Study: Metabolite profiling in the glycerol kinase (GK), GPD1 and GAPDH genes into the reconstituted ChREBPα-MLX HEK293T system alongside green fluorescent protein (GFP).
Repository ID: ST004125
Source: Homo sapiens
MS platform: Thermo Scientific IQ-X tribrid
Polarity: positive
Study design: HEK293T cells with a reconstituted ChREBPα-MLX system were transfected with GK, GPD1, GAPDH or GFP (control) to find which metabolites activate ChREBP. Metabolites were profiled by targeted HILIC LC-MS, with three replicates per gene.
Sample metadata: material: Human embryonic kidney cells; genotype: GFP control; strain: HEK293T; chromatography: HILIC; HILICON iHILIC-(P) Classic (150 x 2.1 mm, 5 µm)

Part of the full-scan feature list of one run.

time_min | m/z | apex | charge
7.94 | 732.555 | 3.8e4 | -
7.96 | 395.162 | 3.0e5 | -
7.96 | 100.076 | 2.6e5 | -
7.96 | 146.027 | 1.8e5 | -
7.96 | 441.177 | 1.4e5 | -
7.96 | 353.124 | 1.1e5 | -
7.96 | 150.076 | 7.3e4 | -
7.96 | 239.070 | 5.1e4 | -
7.99 | 427.107 | 4.3e5 | 1
7.99 | 411.166 | 2.1e5 | -
7.99 | 315.143 | 2.1e5 | -
7.99 | 439.976 | 1.8e5 | -
7.99 | 230.187 | 1.4e5 | -
7.99 | 235.634 | 1.2e5 | -
7.99 | 452.189 | 1.1e5 | -
7.99 | 263.050 | 1.0e5 | -
7.99 | 491.158 | 6.5e4 | -
8.01 | 578.228 | 1.7e5 | -
8.01 | 345.106 | 1.1e5 | -
8.01 | 186.053 | 9.2e4 | -
8.01 | 369.119 | 7.6e4 | -
8.04 | 125.000 | 6.3e5 | -
8.04 | 733.272 | 4.9e5 | -
8.04 | 120.102 | 3.8e5 | -
8.04 | 102.091 | 3.2e5 | -
8.04 | 91.784 | 3.0e5 | -
8.04 | 405.096 | 2.7e5 | -
8.04 | 91.786 | 2.6e5 | -
8.04 | 407.116 | 2.3e5 | -
8.04 | 320.037 | 2.3e5 | -
8.04 | 431.119 | 2.2e5 | -
8.04 | 242.060 | 2.1e5 | -
8.04 | 184.733 | 1.8e5 | 3
8.04 | 389.122 | 1.5e5 | -
8.04 | 254.019 | 1.5e5 | -
8.04 | 130.061 | 1.5e5 | -
8.04 | 238.045 | 1.4e5 | -
8.04 | 432.017 | 1.1e5 | -
8.04 | 421.111 | 9.5e4 | -
8.04 | 366.025 | 7.2e4 | -
8.04 | 80.974 | 5.5e4 | -
8.04 | 396.165 | 5.0e4 | -
8.06 | 183.417 | 1.5e5 | -
8.06 | 264.055 | 4.1e4 | -
8.09 | 98.071 | 1.2e5 | -
8.09 | 184.029 | 5.2e4 | -
8.09 | 106.086 | 4.3e4 | -
8.11 | 112.051 | 9.9e4 | -
8.11 | 258.984 | 5.8e4 | -
8.14 | 345.035 | 4.1e5 | -
8.14 | 356.087 | 3.5e5 | -
8.14 | 378.069 | 2.0e5 | -
8.14 | 235.093 | 1.7e5 | -
8.14 | 442.050 | 1.5e5 | -
8.14 | 394.043 | 1.4e5 | -
8.14 | 363.077 | 1.4e5 | -
8.14 | 353.021 | 1.4e5 | -
8.14 | 405.198 | 1.3e5 | -
8.14 | 199.017 | 1.3e5 | -
8.14 | 250.998 | 1.1e5 | -
8.14 | 412.042 | 1.1e5 | -
8.14 | 252.108 | 1.0e5 | -
8.14 | 544.249 | 7.3e4 | -
8.14 | 178.071 | 5.1e4 | -
8.16 | 88.112 | 5.0e5 | 1
8.16 | 470.144 | 4.3e5 | 1
8.16 | 255.065 | 3.8e5 | -
8.16 | 351.041 | 1.1e5 | -
8.16 | 296.117 | 8.0e4 | -
8.16 | 164.092 | 7.6e4 | -
8.16 | 340.029 | 6.2e4 | -
8.16 | 302.064 | 4.2e4 | -
8.19 | 218.114 | 5.8e4 | -
8.19 | 134.045 | 3.4e4 | -
8.21 | 325.044 | 1.7e5 | -
8.21 | 329.219 | 1.4e5 | -
8.21 | 113.071 | 1.3e5 | -
8.21 | 336.123 | 1.2e5 | -
8.21 | 490.226 | 1.1e5 | -
8.21 | 272.172 | 8.3e4 | -
8.21 | 115.087 | 6.8e4 | -
8.21 | 420.057 | 3.6e4 | -
8.24 | 191.066 | 3.6e5 | -
8.24 | 205.082 | 3.2e5 | -
8.24 | 276.119 | 2.8e5 | -
8.24 | 187.072 | 2.7e5 | -
8.24 | 333.177 | 2.2e5 | -
8.24 | 244.166 | 1.8e5 | -
8.24 | 425.045 | 1.7e5 | -
8.24 | 242.043 | 7.9e4 | -
8.24 | 165.113 | 7.2e4 | -
8.24 | 560.079 | 5.4e4 | -
8.24 | 403.031 | 5.0e4 | -
8.24 | 291.119 | 4.0e4 | -
8.24 | 249.064 | 3.9e4 | -
8.24 | 207.124 | 3.5e4 | -
8.24 | 335.064 | 3.5e4 | -
8.26 | 129.066 | 4.6e5 | -
8.26 | 74.060 | 2.8e5 | -
8.26 | 791.156 | 2.7e5 | 1
8.26 | 305.081 | 1.8e5 | -
8.26 | 136.590 | 8.8e4 | -
8.26 | 296.065 | 4.7e4 | -
8.29 | 391.194 | 1.5e5 | -
8.29 | 97.028 | 6.1e4 | -
8.29 | 915.172 | 4.5e4 | -
8.31 | 625.117 | 4.2e5 | 1
8.31 | 422.037 | 4.0e5 | -
8.31 | 124.087 | 3.6e5 | -
8.31 | 126.055 | 2.7e5 | -
8.31 | 133.074 | 2.2e5 | -
8.31 | 84.044 | 2.0e5 | -
8.31 | 96.044 | 1.6e5 | -
8.31 | 572.069 | 1.6e5 | -
8.31 | 132.070 | 1.2e5 | -
8.31 | 85.076 | 9.4e4 | -
8.31 | 809.013 | 7.2e4 | -
8.31 | 315.059 | 6.4e4 | -
8.31 | 131.053 | 6.2e4 | -
8.31 | 152.021 | 4.8e4 | -
8.31 | 140.071 | 4.6e4 | -
8.31 | 362.085 | 4.0e4 | -
8.31 | 634.086 | 3.9e4 | -
8.31 | 87.055 | 3.9e4 | -
8.31 | 109.029 | 3.9e4 | -
8.34 | 841.107 | 2.9e5 | -
8.34 | 146.118 | 2.8e5 | -
8.34 | 126.022 | 2.7e5 | -
8.34 | 646.045 | 2.6e5 | -
8.34 | 182.081 | 1.9e5 | -
8.34 | 98.060 | 1.1e5 | -
8.34 | 118.075 | 3.9e4 | -
8.36 | 489.116 | 3.0e5 | 1
8.36 | 415.123 | 2.1e5 | -
8.36 | 445.062 | 2.0e5 | -
8.36 | 336.141 | 1.7e5 | -
8.36 | 827.082 | 1.6e5 | -
8.36 | 132.079 | 1.6e5 | -
8.36 | 132.081 | 1.3e5 | -
8.36 | 342.079 | 1.2e5 | -
8.36 | 91.013 | 7.8e4 | -
8.36 | 238.092 | 7.2e4 | -
8.36 | 127.039 | 6.0e4 | -
8.36 | 857.080 | 5.6e4 | -
8.36 | 284.053 | 5.3e4 | -
8.36 | 157.097 | 5.2e4 | -
8.36 | 115.050 | 4.6e4 | -
8.36 | 656.097 | 3.8e4 | -
8.36 | 155.082 | 3.8e4 | -
8.36 | 451.150 | 3.8e4 | -
8.36 | 152.025 | 3.6e4 | -
8.39 | 845.151 | 5.6e5 | 1
8.39 | 290.021 | 5.5e5 | -
8.39 | 249.999 | 5.0e5 | -
8.39 | 195.017 | 3.2e5 | -
8.39 | 231.989 | 3.0e5 | -
8.39 | 405.069 | 2.4e5 | -
8.39 | 363.188 | 2.3e5 | -
8.39 | 134.081 | 2.1e5 | -
8.39 | 235.093 | 1.6e5 | -
8.39 | 508.171 | 1.3e5 | -
8.39 | 461.035 | 1.1e5 | -
8.39 | 519.128 | 1.0e5 | -
8.39 | 606.146 | 7.0e4 | -
8.39 | 114.071 | 6.5e4 | -
8.39 | 327.107 | 5.5e4 | -
8.39 | 267.047 | 5.4e4 | -
8.39 | 672.072 | 5.1e4 | -
8.39 | 275.039 | 5.0e4 | -
8.39 | 377.100 | 5.0e4 | -
8.39 | 211.232 | 5.0e4 | -
8.39 | 307.092 | 4.9e4 | -
8.39 | 367.078 | 4.2e4 | -
8.39 | 179.064 | 3.7e4 | -
8.41 | 325.103 | 2.2e5 | -
8.41 | 114.068 | 9.2e4 | -
8.41 | 468.078 | 3.6e4 | -
8.44 | 262.104 | 2.3e5 | 1
8.46 | 239.032 | 3.4e5 | -
8.46 | 103.087 | 1.1e5 | -
8.46 | 257.042 | 1.1e5 | -
8.46 | 479.247 | 8.0e4 | -
8.46 | 826.191 | 7.2e4 | -
8.46 | 115.063 | 6.7e4 | -
8.46 | 119.082 | 6.3e4 | -
8.46 | 123.044 | 4.6e4 | -
8.49 | 131.118 | 1.7e5 | -
8.49 | 260.136 | 1.4e5 | -
8.49 | 291.119 | 6.3e4 | -
8.49 | 102.066 | 5.7e4 | -
8.49 | 329.194 | 5.4e4 | -
8.49 | 318.178 | 4.7e4 | -
8.52 | 277.140 | 6.0e5 | 1
8.52 | 274.093 | 4.3e5 | 1
8.52 | 221.077 | 3.4e5 | -
8.52 | 112.051 | 3.1e5 | -
8.52 | 322.107 | 2.6e5 | 1
8.52 | 292.103 | 2.3e5 | -
8.52 | 184.066 | 1.9e5 | -
8.52 | 121.966 | 1.8e5 | -
8.52 | 282.119 | 1.5e5 | -
8.52 | 347.168 | 1.1e5 | -
8.52 | 499.117 | 8.4e4 | -
8.52 | 407.161 | 7.8e4 | -
8.52 | 123.964 | 7.5e4 | -
8.52 | 180.087 | 4.7e4 | -
8.52 | 231.027 | 4.5e4 | -
8.52 | 423.155 | 3.7e4 | -
8.52 | 182.191 | 3.7e4 | -
8.54 | 146.118 | 3.7e5 | -
8.54 | 218.139 | 3.0e5 | -
8.54 | 220.118 | 2.0e5 | -
8.54 | 239.107 | 1.9e5 | -
8.54 | 206.056 | 1.5e5 | -
8.54 | 158.922 | 1.4e5 | -
8.54 | 469.107 | 9.9e4 | -
8.54 | 418.206 | 8.8e4 | -
8.54 | 219.098 | 8.4e4 | -
8.54 | 144.102 | 6.8e4 | -
8.54 | 664.118 | 6.6e4 | -
8.54 | 401.062 | 6.4e4 | -
8.54 | 216.064 | 5.9e4 | -
8.54 | 158.118 | 5.8e4 | -
8.54 | 133.105 | 5.4e4 | -
8.54 | 330.074 | 3.9e4 | -
8.57 | 98.984 | 6.7e5 | -
8.57 | 196.961 | 2.1e5 | -
8.57 | 416.862 | 1.6e5 | -
8.57 | 349.055 | 1.2e5 | -
8.57 | 137.046 | 8.5e4 | -
8.57 | 400.902 | 7.9e4 | -
8.57 | 414.885 | 7.5e4 | -
8.57 | 482.139 | 4.9e4 | -
8.57 | 336.895 | 4.4e4 | -
8.59 | 450.020 | 5.8e5 | 1
8.59 | 203.053 | 2.0e5 | -
8.59 | 261.120 | 1.2e5 | -
8.59 | 160.134 | 9.8e4 | -
8.59 | 173.021 | 7.5e4 | -
8.59 | 244.093 | 6.3e4 | -
8.59 | 611.104 | 6.2e4 | -
8.59 | 639.074 | 4.7e4 | -
8.62 | 198.098 | 5.2e5 | 1
8.62 | 279.048 | 4.9e5 | -
8.62 | 248.088 | 4.1e5 | 1
8.62 | 102.128 | 2.7e5 | -
8.62 | 465.994 | 2.3e5 | 1
8.62 | 170.058 | 2.1e5 | -
8.62 | 305.081 | 1.9e5 | -
8.62 | 645.961 | 1.5e5 | 1
8.62 | 107.008 | 7.9e4 | -
8.62 | 181.071 | 7.2e4 | -
8.62 | 508.172 | 7.0e4 | -
8.62 | 547.984 | 6.7e4 | -
8.62 | 107.011 | 6.1e4 | -
8.62 | 762.104 | 5.9e4 | -
8.62 | 451.241 | 5.4e4 | -
8.62 | 569.056 | 5.0e4 | -
8.62 | 373.031 | 4.7e4 | -
8.62 | 81.034 | 3.6e4 | -
8.62 | 616.087 | 3.4e4 | -
8.64 | 348.071 | 3.1e5 | 1
8.64 | 142.027 | 2.3e5 | -
8.64 | 233.042 | 1.7e5 | -
8.64 | 192.033 | 1.7e5 | -
8.64 | 311.091 | 1.1e5 | -
8.64 | 393.145 | 1.1e5 | -
8.64 | 194.049 | 5.6e4 | -
8.64 | 120.012 | 4.8e4 | -
8.64 | 135.065 | 4.6e4 | -
8.64 | 454.034 | 4.4e4 | -
8.64 | 301.018 | 4.2e4 | -
8.64 | 506.015 | 4.1e4 | -
8.64 | 893.023 | 3.7e4 | -
8.66 | 323.091 | 1.8e5 | -
8.66 | 437.134 | 1.7e5 | 1
8.66 | 310.087 | 1.6e5 | -
8.66 | 247.094 | 9.9e4 | -
8.66 | 97.029 | 9.7e4 | -
8.66 | 639.125 | 9.7e4 | -
8.66 | 356.102 | 9.6e4 | -
8.66 | 179.049 | 7.8e4 | -
8.66 | 164.074 | 6.7e4 | -
8.66 | 156.066 | 3.4e4 | -
8.69 | 291.119 | 2.2e5 | -
8.69 | 413.117 | 1.5e5 | -
8.69 | 230.066 | 5.5e4 | -
8.69 | 376.136 | 5.2e4 | -
8.69 | 204.051 | 4.4e4 | -
8.69 | 338.077 | 4.1e4 | -
8.69 | 273.109 | 4.0e4 | -
8.69 | 213.016 | 3.7e4 | -
8.72 | 202.071 | 2.4e5 | 1
8.72 | 187.072 | 1.3e5 | -
8.72 | 228.089 | 9.8e4 | -
8.72 | 170.045 | 4.4e4 | -
8.72 | 463.096 | 4.2e4 | -
8.72 | 200.092 | 3.7e4 | -
8.72 | 120.068 | 3.6e4 | -
8.72 | 245.114 | 3.4e4 | -
8.74 | 324.060 | 2.3e5 | -
8.74 | 190.108 | 1.5e5 | -
8.74 | 290.146 | 1.1e5 | -
8.74 | 346.021 | 7.2e4 | -
8.74 | 115.123 | 7.1e4 | -
8.74 | 419.106 | 5.3e4 | -
8.74 | 465.184 | 5.2e4 | -
8.77 | 102.128 | 5.7e5 | -
8.77 | 348.141 | 2.2e5 | -
8.77 | 246.080 | 1.4e5 | -
8.77 | 349.118 | 1.4e5 | 1
8.77 | 158.154 | 1.3e5 | -
8.77 | 319.162 | 9.6e4 | -
8.77 | 419.178 | 9.1e4 | -
8.77 | 167.082 | 7.0e4 | -
8.77 | 287.053 | 4.5e4 | -
8.77 | 487.117 | 3.7e4 | -
8.77 | 757.090 | 3.5e4 | -
8.79 | 146.118 | 6.4e5 | -
8.79 | 70.065 | 4.3e5 | -
8.79 | 218.139 | 2.6e5 | -
8.79 | 133.074 | 2.2e5 | -
8.79 | 160.133 | 1.4e5 | -
8.79 | 116.073 | 1.4e5 | -
8.79 | 283.019 | 1.1e5 | -
8.79 | 206.055 | 1.1e5 | -
8.79 | 141.066 | 8.6e4 | -
8.79 | 260.053 | 8.4e4 | -
8.79 | 170.081 | 8.3e4 | -
8.79 | 116.074 | 7.2e4 | -
8.79 | 116.076 | 7.2e4 | -
8.79 | 144.102 | 7.1e4 | -
8.79 | 319.073 | 6.4e4 | -
8.79 | 99.044 | 5.8e4 | -
8.79 | 116.066 | 5.7e4 | -
8.79 | 109.076 | 4.7e4 | -
8.79 | 74.071 | 3.7e4 | -
8.82 | 379.129 | 6.2e5 | 1
8.82 | 264.040 | 4.5e5 | 1
8.82 | 233.113 | 2.9e5 | -
8.82 | 367.118 | 2.3e5 | -
8.82 | 145.050 | 2.1e5 | -
8.82 | 338.085 | 1.4e5 | -
8.82 | 298.993 | 1.0e5 | -
8.82 | 261.037 | 1.0e5 | -
8.82 | 166.073 | 8.9e4 | -
8.82 | 278.064 | 7.2e4 | -
8.82 | 447.184 | 6.9e4 | -
8.82 | 207.006 | 5.6e4 | -
8.82 | 461.200 | 5.5e4 | -
8.82 | 127.039 | 4.7e4 | -
8.82 | 123.079 | 3.6e4 | -
8.85 | 354.124 | 4.3e5 | 1
8.85 | 264.102 | 3.0e5 | -
8.85 | 109.029 | 2.6e5 | -
8.85 | 322.107 | 2.2e5 | 1
8.85 | 941.826 | 1.6e5 | -
8.85 | 941.910 | 1.6e5 | -
8.85 | 942.161 | 1.3e5 | -
8.85 | 942.244 | 8.9e4 | -
8.85 | 941.659 | 8.6e4 | 3
8.85 | 869.610 | 8.0e4 | -
8.85 | 869.456 | 5.9e4 | -
8.85 | 263.053 | 5.4e4 | -
8.85 | 369.135 | 5.3e4 | -
8.85 | 170.093 | 4.8e4 | -
8.85 | 105.074 | 4.7e4 | -
8.85 | 748.299 | 4.7e4 | -
8.85 | 305.135 | 4.0e4 | -
8.85 | 125.107 | 3.9e4 | -
8.85 | 269.108 | 3.8e4 | -
8.85 | 103.131 | 3.4e4 | -
8.87 | 304.162 | 3.0e5 | -
8.87 | 351.124 | 8.3e4 | -
8.87 | 173.056 | 8.1e4 | -
8.87 | 869.533 | 6.7e4 | -
8.87 | 218.125 | 5.4e4 | -
8.87 | 372.134 | 5.4e4 | -
8.87 | 163.133 | 4.6e4 | -
8.87 | 261.156 | 3.6e4 | -
8.90 | 250.094 | 5.3e5 | 1
8.90 | 338.077 | 5.1e5 | 1
8.90 | 184.049 | 1.9e5 | -
8.90 | 134.045 | 1.7e5 | -
8.90 | 912.165 | 1.4e5 | 1
8.90 | 941.742 | 1.3e5 | 3
8.90 | 468.122 | 9.5e4 | -
8.90 | 99.785 | 5.5e4 | -
8.90 | 190.053 | 5.1e4 | -
8.90 | 264.090 | 4.6e4 | -
8.90 | 99.787 | 4.5e4 | -
8.90 | 650.103 | 3.4e4 | -
8.92 | 245.057 | 6.9e5 | 1
8.92 | 156.077 | 6.9e5 | 1
8.92 | 88.022 | 3.6e5 | -
8.92 | 561.198 | 1.5e5 | 1
8.92 | 445.143 | 1.4e5 | -
8.92 | 451.168 | 1.3e5 | -
8.92 | 394.092 | 7.1e4 | -
8.92 | 136.043 | 6.5e4 | -
